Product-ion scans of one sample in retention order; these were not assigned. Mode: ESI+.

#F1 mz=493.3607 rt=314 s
* 313.272 -> 100
* 239.236 -> 52
* 184.073 -> 26
* 314.279 -> 21
* 109.099 -> 18
* 240.238 -> 16
* 137.133 -> 15
* 257.244 -> 15
* 491.215 -> 10
* 123.117 -> 10
* 236.155 -> 8
* 95.074 -> 7
* 104.108 -> 6
* 335.259 -> 5
* 184.029 -> 5
* 155.005 -> 5

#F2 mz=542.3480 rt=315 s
* 483.248 -> 100
* 184.073 -> 56
* 104.106 -> 38
* 146.981 -> 27
* 484.251 -> 26
* 337.273 -> 18
* 485.256 -> 4
* 338.278 -> 3
* 439.222 -> 3
* 125.000 -> 3
* 337.205 -> 3
* 86.095 -> 3
* 473.202 -> 3
* 176.993 -> 2
* 185.077 -> 2
* 502.329 -> 2
* 359.256 -> 2
* 503.334 -> 2
* 526.331 -> 2
* 105.110 -> 1
* 258.110 -> 1
* 216.978 -> 1

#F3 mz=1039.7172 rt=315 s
* 520.340 -> 100
* 521.343 -> 25
* 184.073 -> 24
* 104.106 -> 12
* 502.330 -> 6
* 522.346 -> 4
* 503.332 -> 2
* 534.354 -> 1
* 185.076 -> 1

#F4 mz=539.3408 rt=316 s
* 483.247 -> 100
* 104.106 -> 44
* 146.981 -> 28
* 337.275 -> 17
* 184.074 -> 10
* 502.327 -> 9
* 473.197 -> 9
* 337.204 -> 8
* 484.251 -> 6
* 191.000 -> 6
* 239.240 -> 4
* 313.278 -> 4
* 503.338 -> 3
* 86.096 -> 3
* 240.097 -> 3
* 439.219 -> 3
* 198.969 -> 3
* 537.299 -> 3
* 483.171 -> 2
* 176.992 -> 2
* 319.193 -> 2
* 163.013 -> 2

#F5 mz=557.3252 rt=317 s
* 313.274 -> 100
* 239.237 -> 65
* 314.278 -> 21
* 257.247 -> 17
* 109.101 -> 11
* 240.241 -> 11
* 95.085 -> 8
* 221.227 -> 7
* 191.002 -> 6
* 123.116 -> 5
* 184.074 -> 4
* 137.131 -> 4
* 109.027 -> 2
* 97.101 -> 2
* 315.281 -> 2
* 258.253 -> 2
* 331.284 -> 2
* 165.165 -> 2
* 275.258 -> 2
* 127.037 -> 2
* 151.151 -> 1
* 222.233 -> 1

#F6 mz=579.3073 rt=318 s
* 353.268 -> 100
* 354.269 -> 23
* 249.005 -> 14
* 230.995 -> 9
* 341.052 -> 7
* 212.984 -> 3
* 149.016 -> 3
* 115.036 -> 2
* 395.275 -> 2
* 250.009 -> 2
* 169.047 -> 2
* 481.315 -> 2
* 355.274 -> 2
* 313.274 -> 1
* 425.284 -> 1
* 445.290 -> 1
* 396.285 -> 1
* 446.309 -> 1
* 206.993 -> 1

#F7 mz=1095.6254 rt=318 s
* 539.289 -> 100
* 239.237 -> 27
* 540.292 -> 26
* 313.274 -> 12
* 541.290 -> 10
* 191.001 -> 6
* 209.013 -> 4
* 240.241 -> 4
* 257.249 -> 2
* 111.043 -> 2
* 314.275 -> 2
* 95.085 -> 2
* 109.028 -> 2
* 109.101 -> 2
* 544.339 -> 2
* 127.037 -> 1
* 265.038 -> 1
* 151.005 -> 1
* 355.287 -> 1
* 537.303 -> 1
* 542.307 -> 1

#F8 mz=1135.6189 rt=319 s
* 579.281 -> 100
* 353.266 -> 82
* 580.285 -> 27
* 354.270 -> 19
* 581.280 -> 9
* 249.005 -> 5
* 341.050 -> 5
* 230.995 -> 4
* 561.272 -> 3
* 355.273 -> 3
* 313.272 -> 1
* 597.279 -> 1
* 562.278 -> 1
* 395.276 -> 1
* 582.288 -> 1

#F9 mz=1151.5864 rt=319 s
* 595.247 -> 100
* 596.250 -> 26
* 613.258 -> 20
* 597.247 -> 8
* 925.525 -> 4
* 614.258 -> 3
* 375.030 -> 3
* 598.258 -> 2
* 599.244 -> 2
* 577.234 -> 2
* 636.275 -> 2
* 615.262 -> 2
* 803.268 -> 2
* 926.533 -> 1
* 927.523 -> 1
* 357.016 -> 1

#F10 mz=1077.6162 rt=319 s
* 539.287 -> 100
* 520.340 -> 35
* 540.292 -> 25
* 239.238 -> 22
* 313.275 -> 14
* 184.072 -> 11
* 541.295 -> 9
* 104.106 -> 8
* 521.340 -> 8
* 209.014 -> 6
* 191.001 -> 5
* 596.251 -> 4
* 355.285 -> 4
* 137.128 -> 2
* 314.279 -> 2
* 595.236 -> 2
* 99.043 -> 2
* 257.250 -> 2
* 109.030 -> 2
* 539.191 -> 2
* 111.042 -> 2
* 502.321 -> 2

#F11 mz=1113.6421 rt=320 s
* 313.274 -> 100
* 239.238 -> 59
* 331.284 -> 48
* 314.277 -> 20
* 539.290 -> 11
* 240.239 -> 9
* 332.286 -> 8
* 257.248 -> 7
* 191.000 -> 5
* 465.254 -> 3
* 561.259 -> 3
* 221.229 -> 3
* 315.282 -> 3
* 333.287 -> 3
* 540.296 -> 2
* 331.230 -> 2
* 258.252 -> 2
* 109.029 -> 2
* 109.101 -> 2
* 541.290 -> 1
* 139.143 -> 1
* 209.007 -> 1

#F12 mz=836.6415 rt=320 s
* 253.194 -> 100
* 254.204 -> 40
* 818.595 -> 38
* 121.100 -> 33
* 114.093 -> 33
* 149.022 -> 32
* 157.103 -> 30
* 261.217 -> 28
* 124.112 -> 27
* 595.245 -> 23
* 127.111 -> 23
* 145.105 -> 21
* 159.117 -> 19
* 123.117 -> 17
* 397.328 -> 17
* 243.209 -> 16
* 121.061 -> 13
* 291.159 -> 13

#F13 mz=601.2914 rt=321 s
* 270.985 -> 100
* 339.289 -> 32
* 558.019 -> 32
* 599.243 -> 30
* 345.023 -> 29
* 178.103 -> 21
* 595.217 -> 20
* 135.118 -> 19
* 223.144 -> 19
* 317.180 -> 19
* 86.096 -> 17
* 95.088 -> 16
* 233.151 -> 16
* 126.127 -> 15
* 167.100 -> 15
* 315.168 -> 15

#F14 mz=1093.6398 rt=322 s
* 539.289 -> 100
* 537.304 -> 87
* 239.237 -> 27
* 538.308 -> 23
* 540.294 -> 19
* 313.273 -> 11
* 191.002 -> 7
* 240.240 -> 4
* 209.011 -> 4
* 541.290 -> 4
* 257.248 -> 3
* 127.038 -> 3
* 314.276 -> 2
* 111.045 -> 2
* 95.086 -> 2
* 265.041 -> 2
* 151.149 -> 1
* 123.114 -> 1
* 109.098 -> 1

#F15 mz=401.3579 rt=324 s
* 282.280 -> 100
* 283.281 -> 16
* 115.961 -> 14
* 117.961 -> 6
* 311.957 -> 6
* 161.115 -> 6
* 279.974 -> 5

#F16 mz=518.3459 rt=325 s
* 184.073 -> 100
* 313.275 -> 69
* 146.981 -> 49
* 459.249 -> 36
* 104.106 -> 14
* 314.276 -> 14
* 185.078 -> 6
* 257.251 -> 6
* 337.274 -> 5
* 86.096 -> 4
* 460.251 -> 4
* 95.086 -> 4
* 147.985 -> 4
* 502.329 -> 3
* 275.253 -> 3
* 240.099 -> 3
* 109.100 -> 2
* 239.245 -> 2
* 97.103 -> 2
* 124.999 -> 2
* 165.163 -> 2
* 261.215 -> 2

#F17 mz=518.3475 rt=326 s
* 184.074 -> 100
* 313.274 -> 79
* 146.982 -> 62
* 459.250 -> 33
* 104.107 -> 17
* 314.278 -> 13
* 460.249 -> 8
* 257.245 -> 5
* 86.097 -> 5
* 239.236 -> 5
* 185.076 -> 4
* 240.099 -> 4
* 95.082 -> 4
* 125.000 -> 3
* 337.271 -> 3
* 313.209 -> 3
* 109.100 -> 3
* 315.287 -> 2
* 335.249 -> 2
* 461.255 -> 2
* 216.976 -> 2
* 502.324 -> 2

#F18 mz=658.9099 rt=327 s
* 416.353 -> 100
* 161.131 -> 51
* 649.871 -> 48
* 255.208 -> 45
* 587.315 -> 39
* 417.357 -> 38
* 650.376 -> 32
* 126.127 -> 28
* 145.048 -> 22
* 114.090 -> 22
* 587.823 -> 21
* 124.112 -> 20
* 650.877 -> 20
* 105.071 -> 19
* 601.260 -> 18
* 147.115 -> 16
* 479.131 -> 16
* 145.104 -> 15
* 115.040 -> 15
* 159.114 -> 15
* 588.300 -> 14
* 480.140 -> 14

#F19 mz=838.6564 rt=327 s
* 255.211 -> 100
* 820.606 -> 28
* 161.133 -> 24
* 256.213 -> 16
* 821.612 -> 14
* 114.090 -> 13
* 261.223 -> 12
* 695.481 -> 11
* 147.116 -> 11
* 159.115 -> 10
* 104.105 -> 8
* 257.224 -> 7
* 173.134 -> 7
* 423.275 -> 6
* 145.102 -> 5
* 135.119 -> 5
* 696.482 -> 5
* 149.132 -> 5
* 273.225 -> 5
* 131.085 -> 4
* 121.102 -> 4
* 518.319 -> 4

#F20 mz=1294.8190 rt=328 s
* 416.350 -> 100
* 255.214 -> 40
* 398.338 -> 36
* 838.612 -> 29
* 417.356 -> 28
* 839.623 -> 25
* 405.266 -> 22
* 423.273 -> 20
* 273.224 -> 16
* 261.220 -> 16
* 104.106 -> 14
* 161.132 -> 13
* 387.251 -> 12
* 257.228 -> 11
* 369.244 -> 11
* 518.325 -> 11
* 145.045 -> 11
* 121.098 -> 11
* 677.369 -> 9
* 243.211 -> 8
* 695.483 -> 8
* 1277.736 -> 7

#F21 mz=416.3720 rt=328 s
* 273.222 -> 100
* 161.132 -> 79
* 255.210 -> 72
* 398.343 -> 60
* 274.224 -> 22
* 399.342 -> 19
* 105.071 -> 19
* 163.115 -> 16
* 135.114 -> 12
* 126.126 -> 11
* 161.102 -> 11
* 145.104 -> 11
* 256.218 -> 11
* 184.075 -> 10
* 147.121 -> 10
* 414.345 -> 9
* 331.221 -> 8
* 175.143 -> 7
* 121.102 -> 6
* 199.034 -> 6
* 255.121 -> 6
* 253.199 -> 6

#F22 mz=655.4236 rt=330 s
* 313.272 -> 100
* 239.237 -> 88
* 314.279 -> 23
* 240.239 -> 13
* 257.247 -> 9
* 163.060 -> 7
* 145.050 -> 7
* 622.032 -> 7
* 109.100 -> 6
* 95.084 -> 6
* 331.283 -> 5
* 123.115 -> 5
* 293.054 -> 4
* 221.232 -> 4
* 416.348 -> 3
* 332.285 -> 3
* 297.056 -> 3
* 184.072 -> 3
* 125.129 -> 3
* 81.071 -> 2
* 258.250 -> 2
* 137.131 -> 2

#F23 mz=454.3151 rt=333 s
* 313.275 -> 100
* 314.276 -> 37
* 282.287 -> 22
* 95.084 -> 9
* 155.007 -> 8
* 283.288 -> 8
* 239.235 -> 8
* 284.278 -> 7
* 393.240 -> 7
* 313.206 -> 6
* 247.085 -> 6
* 205.162 -> 5

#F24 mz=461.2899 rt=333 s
* 335.259 -> 100
* 98.983 -> 43
* 127.016 -> 32
* 107.085 -> 25
* 95.084 -> 21
* 336.265 -> 19
* 135.117 -> 15
* 121.099 -> 14
* 183.040 -> 13
* 93.071 -> 13
* 261.218 -> 13
* 155.010 -> 12
* 201.052 -> 12
* 145.101 -> 10
* 149.095 -> 8
* 173.131 -> 7
* 149.127 -> 6
* 159.121 -> 6
* 123.039 -> 6
* 137.099 -> 6
* 187.153 -> 6
* 147.117 -> 6

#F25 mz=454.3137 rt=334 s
* 313.273 -> 100
* 282.281 -> 22
* 314.278 -> 16
* 315.277 -> 5
* 98.982 -> 5
* 283.279 -> 5
* 155.011 -> 4
* 239.240 -> 3
* 282.247 -> 2
* 173.018 -> 2
* 216.062 -> 2
* 257.250 -> 2
* 95.085 -> 2
* 110.105 -> 1
* 349.187 -> 1
* 373.206 -> 1
* 240.237 -> 1
* 205.001 -> 1
* 393.236 -> 1
* 103.078 -> 1
* 222.223 -> 1
* 197.056 -> 1

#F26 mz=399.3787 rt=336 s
* 296.294 -> 100
* 297.300 -> 21
* 133.971 -> 14
* 339.221 -> 13
* 115.963 -> 7
* 298.301 -> 6
* 177.983 -> 5
* 271.931 -> 5
* 375.951 -> 5
* 206.976 -> 5
* 395.982 -> 4
* 125.992 -> 4
* 317.181 -> 4
* 246.920 -> 4
* 300.969 -> 4
* 233.160 -> 4
* 311.952 -> 4
* 243.934 -> 3
* 204.979 -> 3
* 229.925 -> 3
* 373.964 -> 3
* 247.923 -> 3

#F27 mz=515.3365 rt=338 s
* 459.248 -> 100
* 104.106 -> 37
* 313.274 -> 23
* 146.981 -> 16
* 478.330 -> 10
* 184.074 -> 6
* 460.251 -> 6
* 216.977 -> 5
* 449.195 -> 3
* 334.960 -> 3
* 240.100 -> 3
* 415.225 -> 3
* 478.265 -> 3
* 479.334 -> 3
* 437.200 -> 2
* 86.094 -> 2
* 125.000 -> 2
* 314.277 -> 2
* 198.969 -> 2
* 228.982 -> 2
* 105.109 -> 2
* 239.237 -> 2

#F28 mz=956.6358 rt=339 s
* 496.342 -> 100
* 184.073 -> 48
* 497.341 -> 26
* 104.106 -> 19
* 518.323 -> 6
* 478.327 -> 6
* 498.341 -> 5
* 479.330 -> 3
* 496.254 -> 3
* 519.329 -> 3
* 459.250 -> 3
* 313.274 -> 2
* 258.113 -> 2
* 185.083 -> 2
* 86.095 -> 1
* 425.177 -> 1

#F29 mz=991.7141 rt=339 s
* 496.340 -> 100
* 497.344 -> 25
* 184.073 -> 20
* 104.106 -> 9
* 478.329 -> 6
* 498.347 -> 4
* 510.356 -> 1
* 479.335 -> 1
* 185.078 -> 1
* 599.443 -> 1

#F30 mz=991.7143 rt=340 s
* 496.340 -> 100
* 497.343 -> 24
* 184.073 -> 20
* 104.107 -> 9
* 478.330 -> 5
* 498.347 -> 4
* 479.334 -> 1
* 510.357 -> 1
* 599.440 -> 1

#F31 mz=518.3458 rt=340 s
* 459.248 -> 100
* 104.106 -> 32
* 313.274 -> 25
* 460.252 -> 23
* 146.981 -> 22
* 314.277 -> 5
* 184.073 -> 4
* 478.330 -> 4
* 415.222 -> 4
* 86.096 -> 3
* 216.980 -> 3
* 461.253 -> 3
* 479.333 -> 2
* 176.994 -> 2
* 105.110 -> 2
* 240.102 -> 2
* 164.992 -> 1
* 198.968 -> 1
* 449.196 -> 1
* 257.248 -> 1
* 478.266 -> 1

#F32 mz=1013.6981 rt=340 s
* 518.322 -> 100
* 459.248 -> 37
* 104.106 -> 26
* 519.325 -> 24
* 460.250 -> 8
* 520.329 -> 4
* 510.356 -> 3
* 496.339 -> 2
* 461.256 -> 1
* 511.359 -> 1
* 515.317 -> 1
* 1011.139 -> 1

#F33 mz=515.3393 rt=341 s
* 459.249 -> 100
* 104.106 -> 55
* 313.276 -> 32
* 146.982 -> 20
* 478.331 -> 13
* 184.073 -> 9
* 216.980 -> 8
* 460.252 -> 6
* 86.095 -> 4
* 479.338 -> 3
* 334.960 -> 3
* 240.101 -> 3
* 478.262 -> 3
* 314.278 -> 3
* 415.225 -> 3
* 163.015 -> 3
* 228.980 -> 3
* 125.000 -> 2
* 198.967 -> 2
* 449.197 -> 2
* 437.198 -> 2
* 162.950 -> 2

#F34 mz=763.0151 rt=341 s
* 104.106 -> 100
* 459.249 -> 42
* 518.322 -> 38
* 184.073 -> 21
* 478.327 -> 16
* 460.253 -> 12
* 105.110 -> 10
* 313.274 -> 10
* 496.340 -> 9
* 86.095 -> 7
* 519.320 -> 6
* 478.263 -> 6
* 146.981 -> 4
* 515.327 -> 4
* 510.353 -> 3
* 198.088 -> 3
* 535.296 -> 3
* 534.279 -> 3
* 479.331 -> 3
* 240.105 -> 2
* 555.182 -> 2
* 658.285 -> 2

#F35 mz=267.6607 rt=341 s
* 190.963 -> 100
* 184.073 -> 92
* 216.981 -> 80
* 104.106 -> 59
* 172.951 -> 34
* 198.969 -> 31
* 154.941 -> 22
* 149.012 -> 21
* 162.948 -> 21
* 112.989 -> 16
* 118.921 -> 16
* 136.933 -> 16
* 167.023 -> 14
* 86.096 -> 14
* 124.998 -> 13
* 180.958 -> 12
* 98.984 -> 12
* 228.978 -> 11
* 244.029 -> 10
* 258.040 -> 10
* 131.000 -> 9
* 246.994 -> 9

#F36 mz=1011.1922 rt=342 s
* 518.322 -> 100
* 459.250 -> 38
* 104.108 -> 36
* 519.324 -> 16
* 460.253 -> 8
* 496.342 -> 4
* 105.110 -> 3
* 510.356 -> 3
* 478.333 -> 2
* 184.071 -> 2
* 520.329 -> 2
* 461.253 -> 2
* 104.083 -> 1
* 668.484 -> 1
* 313.275 -> 1
* 926.528 -> 1
* 198.088 -> 1
* 1008.608 -> 1

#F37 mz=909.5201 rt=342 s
* 681.351 -> 100
* 104.107 -> 83
* 631.255 -> 57
* 518.321 -> 46
* 568.333 -> 40
* 747.422 -> 37
* 496.334 -> 33
* 509.275 -> 29
* 285.098 -> 23
* 459.246 -> 23
* 546.367 -> 21
* 104.086 -> 21
* 313.280 -> 20
* 361.231 -> 19
* 478.329 -> 19
* 510.266 -> 18
* 497.346 -> 18
* 97.104 -> 16
* 682.369 -> 16
* 907.498 -> 14
* 123.030 -> 14
* 519.321 -> 14

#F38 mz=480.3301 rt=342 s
* 339.289 -> 100
* 121.103 -> 15
* 340.294 -> 14
* 308.300 -> 13
* 151.148 -> 9
* 181.159 -> 8
* 198.974 -> 7
* 335.258 -> 7
* 109.103 -> 7
* 339.240 -> 7
* 135.114 -> 6
* 111.117 -> 5
* 81.068 -> 5
* 140.072 -> 5
* 95.085 -> 5
* 265.249 -> 5

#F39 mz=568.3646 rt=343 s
* 509.266 -> 100
* 184.074 -> 54
* 510.265 -> 33
* 146.981 -> 18
* 104.104 -> 18
* 363.294 -> 11
* 216.974 -> 9
* 121.101 -> 7
* 147.079 -> 6
* 278.933 -> 5
* 121.062 -> 5
* 511.279 -> 4
* 385.278 -> 4
* 449.188 -> 4
* 86.097 -> 4
* 297.876 -> 4
* 197.085 -> 4
* 511.244 -> 4
* 91.054 -> 4
* 103.880 -> 4
* 175.140 -> 4
* 303.017 -> 4

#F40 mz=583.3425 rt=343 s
* 265.253 -> 100
* 339.288 -> 74
* 247.241 -> 25
* 149.133 -> 16
* 266.257 -> 15
* 248.249 -> 14
* 135.118 -> 11
* 121.099 -> 11
* 558.011 -> 8
* 340.299 -> 6
* 104.109 -> 6
* 339.249 -> 6
* 95.083 -> 5
* 107.083 -> 5
* 163.150 -> 5
* 371.167 -> 5
* 184.077 -> 5
* 139.150 -> 4
* 109.098 -> 4
* 111.112 -> 4
* 267.274 -> 4
* 246.939 -> 4

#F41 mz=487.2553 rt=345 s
* 419.178 -> 100
* 437.190 -> 76
* 142.941 -> 53
* 420.179 -> 28
* 438.183 -> 22
* 368.293 -> 19
* 401.167 -> 16
* 313.274 -> 16
* 103.041 -> 15
* 419.120 -> 15
* 173.022 -> 14
* 133.105 -> 14

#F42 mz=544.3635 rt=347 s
* 184.074 -> 100
* 339.288 -> 37
* 146.981 -> 31
* 485.262 -> 16
* 104.107 -> 8
* 340.295 -> 8
* 121.103 -> 6
* 258.117 -> 4
* 486.269 -> 4
* 125.004 -> 4
* 481.201 -> 3
* 265.252 -> 2
* 112.080 -> 2
* 147.989 -> 2
* 97.101 -> 2
* 321.210 -> 2
* 219.000 -> 2
* 229.023 -> 2
* 240.107 -> 2
* 427.074 -> 2
* 528.329 -> 2
* 361.268 -> 2

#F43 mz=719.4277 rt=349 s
* 491.264 -> 100
* 469.204 -> 42
* 492.264 -> 23
* 188.166 -> 15
* 121.101 -> 13
* 717.442 -> 13
* 451.263 -> 11
* 327.285 -> 10
* 307.223 -> 9
* 147.117 -> 9
* 665.358 -> 9
* 243.089 -> 8
* 469.282 -> 8
* 395.445 -> 8
* 361.247 -> 8
* 717.376 -> 8
* 470.212 -> 8
* 667.272 -> 8
* 175.133 -> 7
* 149.134 -> 7
* 392.183 -> 7

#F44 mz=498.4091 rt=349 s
* 184.073 -> 100
* 236.150 -> 18
* 104.106 -> 15
* 124.998 -> 6
* 185.076 -> 5
* 313.271 -> 3
* 496.337 -> 3
* 258.106 -> 2
* 218.993 -> 2
* 237.155 -> 2
* 478.323 -> 2
* 335.188 -> 1
* 86.094 -> 1
* 109.026 -> 1
* 186.076 -> 1
* 105.106 -> 1
* 479.335 -> 1

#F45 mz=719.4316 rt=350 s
* 491.261 -> 100
* 469.204 -> 48
* 492.264 -> 27
* 307.227 -> 13
* 470.212 -> 10
* 285.100 -> 8
* 251.127 -> 7
* 469.277 -> 6
* 308.231 -> 5
* 243.080 -> 4
* 470.281 -> 4
* 185.043 -> 4
* 267.098 -> 3
* 493.274 -> 3
* 557.345 -> 3
* 193.120 -> 3
* 285.164 -> 3

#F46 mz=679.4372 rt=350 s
* 211.134 -> 100
* 307.227 -> 94
* 193.122 -> 74
* 517.353 -> 49
* 285.100 -> 29
* 285.170 -> 25
* 267.160 -> 25
* 212.140 -> 21
* 215.179 -> 18
* 308.229 -> 17
* 429.213 -> 16
* 518.354 -> 15
* 135.119 -> 14
* 133.102 -> 13
* 175.110 -> 13
* 233.190 -> 11
* 194.126 -> 11
* 147.117 -> 11
* 121.101 -> 9
* 157.100 -> 8
* 661.393 -> 8
* 355.173 -> 8

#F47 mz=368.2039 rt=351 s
* 285.102 -> 100
* 267.089 -> 29
* 286.105 -> 24
* 203.062 -> 8
* 303.120 -> 7
* 307.156 -> 7
* 229.071 -> 7
* 241.076 -> 6
* 307.226 -> 6
* 289.149 -> 5
* 211.071 -> 4
* 205.046 -> 4
* 193.047 -> 4
* 187.034 -> 4
* 249.079 -> 4
* 200.117 -> 4
* 268.094 -> 4
* 153.008 -> 3
* 217.077 -> 3
* 91.052 -> 3
* 195.072 -> 3
* 293.956 -> 3

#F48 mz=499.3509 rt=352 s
* 184.073 -> 100
* 337.272 -> 27
* 104.105 -> 16
* 97.028 -> 14
* 338.276 -> 10
* 263.236 -> 9
* 185.080 -> 8
* 135.117 -> 7
* 93.068 -> 6
* 137.132 -> 6
* 125.000 -> 6
* 95.084 -> 6
* 183.067 -> 6
* 258.113 -> 5
* 245.231 -> 5
* 101.023 -> 5
* 109.099 -> 5
* 86.097 -> 4
* 127.043 -> 4
* 163.145 -> 4
* 123.114 -> 4
* 133.100 -> 4

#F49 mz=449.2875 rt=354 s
* 337.274 -> 100
* 112.999 -> 34
* 169.025 -> 23
* 338.280 -> 14
* 109.102 -> 11
* 133.101 -> 9
* 95.086 -> 8
* 147.116 -> 6
* 105.071 -> 6
* 149.134 -> 6
* 123.116 -> 6
* 137.132 -> 6
* 107.084 -> 6
* 175.150 -> 5
* 93.069 -> 4
* 81.068 -> 4
* 96.091 -> 4
* 187.035 -> 3
* 263.236 -> 3
* 163.146 -> 3
* 112.967 -> 3
* 161.133 -> 3

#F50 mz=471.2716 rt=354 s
* 337.273 -> 100
* 134.982 -> 70
* 338.276 -> 20
* 109.102 -> 18
* 209.021 -> 16
* 95.082 -> 10
* 97.102 -> 9
* 135.986 -> 7
* 147.108 -> 7
* 191.006 -> 7
* 135.114 -> 7
* 359.252 -> 7
* 93.064 -> 7
* 263.239 -> 7
* 137.134 -> 6
* 264.239 -> 6
* 337.175 -> 6
* 152.150 -> 5
* 107.076 -> 5
* 152.994 -> 5

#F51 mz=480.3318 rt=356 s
* 339.288 -> 100
* 340.294 -> 28
* 308.295 -> 15
* 184.072 -> 8
* 135.118 -> 7
* 98.982 -> 5
* 155.007 -> 4
* 173.025 -> 4
* 177.008 -> 3
* 153.125 -> 3
* 309.298 -> 3
* 265.251 -> 2
* 341.292 -> 2
* 247.245 -> 2
* 198.049 -> 2
* 107.084 -> 2
* 216.069 -> 2
* 340.251 -> 2
* 175.022 -> 2

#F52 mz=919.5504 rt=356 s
* 471.248 -> 100
* 472.253 -> 33
* 134.982 -> 22
* 337.271 -> 19
* 359.256 -> 10
* 152.993 -> 5
* 338.279 -> 4
* 473.196 -> 4
* 473.251 -> 4
* 209.020 -> 4
* 487.212 -> 3
* 471.145 -> 2
* 360.216 -> 2
* 361.060 -> 2
* 585.242 -> 2
* 603.117 -> 2

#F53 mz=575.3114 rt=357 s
* 455.335 -> 100
* 456.333 -> 30
* 495.329 -> 27
* 455.294 -> 13
* 496.320 -> 12
* 131.000 -> 10

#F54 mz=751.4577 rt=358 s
* 491.265 -> 100
* 492.266 -> 42
* 501.241 -> 26
* 104.107 -> 26
* 283.153 -> 26
* 749.423 -> 23
* 522.370 -> 20
* 749.508 -> 19
* 149.095 -> 18
* 263.078 -> 17
* 313.089 -> 16
* 474.204 -> 15
* 202.126 -> 15

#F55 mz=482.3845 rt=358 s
* 184.073 -> 100
* 104.106 -> 93
* 124.998 -> 17
* 339.271 -> 5
* 185.078 -> 4
* 350.167 -> 4
* 155.013 -> 4
* 351.979 -> 4

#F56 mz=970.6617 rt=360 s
* 522.357 -> 100
* 184.073 -> 41
* 523.356 -> 23
* 104.106 -> 16
* 504.341 -> 7
* 185.078 -> 5
* 524.361 -> 5
* 335.259 -> 4
* 545.349 -> 3
* 105.111 -> 3
* 544.340 -> 3
* 505.354 -> 3
* 505.329 -> 3
* 340.303 -> 2
* 349.208 -> 2
* 339.278 -> 2
* 275.200 -> 2
* 522.225 -> 2
* 258.108 -> 2
* 486.264 -> 1
* 109.098 -> 1
* 485.265 -> 1

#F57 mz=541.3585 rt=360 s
* 485.264 -> 100
* 104.106 -> 48
* 146.983 -> 21
* 339.293 -> 18
* 504.347 -> 13
* 184.075 -> 10
* 475.211 -> 8
* 486.266 -> 7
* 240.101 -> 5
* 181.028 -> 4
* 339.221 -> 4
* 86.095 -> 3
* 505.347 -> 3
* 216.965 -> 3
* 216.985 -> 3
* 258.039 -> 3
* 504.283 -> 3
* 340.290 -> 3
* 501.229 -> 3
* 441.254 -> 2
* 163.018 -> 2
* 149.131 -> 2

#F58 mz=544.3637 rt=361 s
* 485.265 -> 100
* 104.106 -> 37
* 486.269 -> 33
* 146.982 -> 29
* 339.291 -> 21
* 184.074 -> 11
* 340.292 -> 8
* 441.241 -> 4
* 504.342 -> 3
* 487.270 -> 3
* 339.216 -> 3
* 105.107 -> 3
* 254.997 -> 2
* 475.209 -> 2
* 176.992 -> 2
* 216.978 -> 2
* 121.098 -> 2
* 86.097 -> 2
* 361.279 -> 1
* 164.993 -> 1
* 198.968 -> 1
* 267.159 -> 1

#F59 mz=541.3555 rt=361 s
* 485.266 -> 100
* 104.107 -> 57
* 339.291 -> 21
* 146.981 -> 20
* 504.346 -> 10
* 216.977 -> 9
* 475.211 -> 8
* 184.072 -> 8
* 340.292 -> 5
* 504.278 -> 5
* 86.095 -> 5
* 339.224 -> 4
* 505.374 -> 4
* 339.245 -> 4
* 228.980 -> 4
* 176.992 -> 3
* 181.025 -> 3
* 240.097 -> 3
* 505.341 -> 3
* 441.237 -> 3
* 486.269 -> 3
* 107.086 -> 3

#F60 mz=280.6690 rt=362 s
* 184.073 -> 100
* 190.962 -> 74
* 104.106 -> 50
* 216.978 -> 45
* 149.011 -> 30
* 125.001 -> 29
* 228.979 -> 29
* 112.990 -> 25
* 162.948 -> 21
* 172.955 -> 21
* 198.970 -> 21
* 180.955 -> 14
* 136.929 -> 14
* 154.940 -> 14
* 118.919 -> 13
* 244.026 -> 12
* 202.946 -> 10
* 192.939 -> 10
* 249.990 -> 9
* 130.999 -> 9
* 210.967 -> 9
* 258.040 -> 8

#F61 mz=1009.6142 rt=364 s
* 681.343 -> 100
* 184.073 -> 96
* 539.321 -> 78
* 493.231 -> 72
* 1007.559 -> 59
* 870.986 -> 55
* 361.260 -> 54
* 668.469 -> 53

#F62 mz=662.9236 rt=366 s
* 602.017 -> 100
* 622.027 -> 96
* 416.351 -> 94
* 269.179 -> 76
* 351.185 -> 72
* 544.394 -> 70
* 298.255 -> 68
* 337.272 -> 66
* 591.109 -> 61

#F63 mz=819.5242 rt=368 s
* 491.269 -> 100
* 817.479 -> 61
* 351.216 -> 48
* 569.295 -> 39
* 640.455 -> 39
* 571.300 -> 33
* 816.635 -> 31
* 233.191 -> 28
* 214.165 -> 26
* 492.273 -> 26
* 817.626 -> 26
* 133.100 -> 24
* 195.066 -> 22
* 816.469 -> 22

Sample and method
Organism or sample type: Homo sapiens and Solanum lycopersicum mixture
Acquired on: maXis
Extract: 70/30 methanol/water, SPE Oasis HLB
Serum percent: 25
Material: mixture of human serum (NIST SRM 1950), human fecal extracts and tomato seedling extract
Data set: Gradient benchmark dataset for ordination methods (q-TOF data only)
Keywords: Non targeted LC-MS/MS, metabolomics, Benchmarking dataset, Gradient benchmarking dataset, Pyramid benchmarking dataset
